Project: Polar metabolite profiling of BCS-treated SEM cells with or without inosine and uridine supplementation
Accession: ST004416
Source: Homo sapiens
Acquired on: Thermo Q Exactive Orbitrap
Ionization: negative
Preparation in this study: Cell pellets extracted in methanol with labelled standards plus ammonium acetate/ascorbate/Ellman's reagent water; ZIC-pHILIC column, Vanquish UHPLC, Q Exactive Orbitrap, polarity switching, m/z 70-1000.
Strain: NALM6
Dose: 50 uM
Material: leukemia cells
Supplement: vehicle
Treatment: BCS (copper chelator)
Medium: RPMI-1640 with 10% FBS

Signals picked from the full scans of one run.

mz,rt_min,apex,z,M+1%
678.988,11.60,7.5e4,-,-
119.036,11.60,7.4e4,-,-
379.052,11.60,4.5e4,-,-
99.009,11.62,8.1e5,1,6
604.070,11.62,4.7e5,1,24
277.056,11.62,3.3e5,-,-
297.883,11.62,1.6e5,-,-
319.048,11.62,1.6e5,-,-
331.031,11.62,9.1e4,-,-
378.048,11.62,8.0e4,-,-
309.992,11.62,6.2e4,-,-
122.969,11.62,3.8e4,-,-
321.046,11.64,2.9e5,-,-
295.885,11.64,2.1e5,-,-
337.058,11.64,1.5e5,-,-
537.054,11.64,1.1e5,-,-
163.075,11.64,9.4e4,-,-
229.036,11.64,8.1e4,-,-
407.063,11.64,8.0e4,-,-
80.012,11.64,7.6e4,-,-
291.053,11.64,6.4e4,-,-
171.031,11.64,5.2e4,-,-
106.997,11.66,5.2e5,-,-
154.063,11.66,1.2e5,-,-
187.026,11.66,9.5e4,-,-
394.992,11.66,7.5e4,-,-
480.919,11.66,6.2e4,-,-
367.068,11.66,3.9e4,-,-
205.036,11.68,8.6e4,-,-
483.080,11.68,5.5e4,-,-
124.000,11.70,1.5e6,-,-
189.005,11.70,1.3e5,-,-
447.022,11.70,8.3e4,-,-
359.062,11.70,4.8e4,-,-
479.068,11.70,4.4e4,-,-
201.041,11.72,4.0e5,-,-
151.995,11.72,4.0e5,-,-
312.172,11.72,8.0e4,-,-
232.925,11.72,7.7e4,-,-
344.977,11.74,1.4e6,1,8
80.965,11.74,9.0e5,-,-
421.062,11.74,8.3e5,1,19
108.004,11.74,4.3e5,-,-
359.026,11.74,2.8e5,-,-
307.031,11.74,1.6e5,-,-
642.983,11.74,9.0e4,-,-
124.042,11.74,7.4e4,-,-
175.019,11.74,7.3e4,-,-
171.140,11.74,6.8e4,-,-
135.972,11.74,5.2e4,-,-
247.010,11.76,1.6e6,-,-
453.089,11.76,3.4e5,-,-
368.999,11.76,2.1e5,-,-
484.025,11.76,1.7e5,-,-
335.062,11.76,1.6e5,-,-
274.057,11.76,1.4e5,-,-
174.938,11.76,1.2e5,-,-
297.083,11.76,1.2e5,-,-
398.956,11.76,9.3e4,-,-
456.993,11.76,9.0e4,-,-
278.999,11.76,7.6e4,-,-
347.043,11.76,7.4e4,-,-
485.022,11.78,2.4e5,-,-
263.041,11.78,2.2e5,-,-
559.097,11.78,1.9e5,-,-
273.025,11.78,1.4e5,-,-
153.021,11.78,1.1e5,-,-
94.993,11.78,9.4e4,-,-
87.009,11.80,7.5e5,-,-
256.236,11.80,2.1e5,-,-
305.052,11.80,1.6e5,-,-
410.960,11.80,1.3e5,-,-
275.013,11.80,1.3e5,-,-
286.919,11.80,1.2e5,-,-
340.204,11.80,7.0e4,-,-
169.015,11.82,1.6e5,-,-
566.082,11.82,1.3e5,-,-
181.027,11.82,1.0e5,-,-
96.970,11.84,8.5e5,-,-
481.977,11.84,2.6e5,-,-
219.052,11.84,1.5e5,-,-
258.985,11.84,1.5e5,-,-
200.981,11.84,1.1e5,-,-
153.991,11.86,5.3e5,-,-
402.046,11.86,5.3e5,-,-
154.995,11.86,2.9e5,-,-
291.036,11.86,2.5e5,-,-
157.015,11.86,1.5e5,-,-
184.980,11.86,1.3e5,-,-
95.014,11.86,1.3e5,-,-
113.037,11.86,7.7e4,-,-
198.063,11.87,1.2e6,-,-
460.900,11.87,7.5e5,-,-
286.068,11.87,6.1e5,-,-
83.014,11.87,4.5e5,-,-
198.017,11.87,3.5e5,-,-
154.048,11.87,3.3e5,-,-
373.022,11.87,2.4e5,-,-
326.061,11.87,1.7e5,-,-
146.047,11.87,1.5e5,-,-
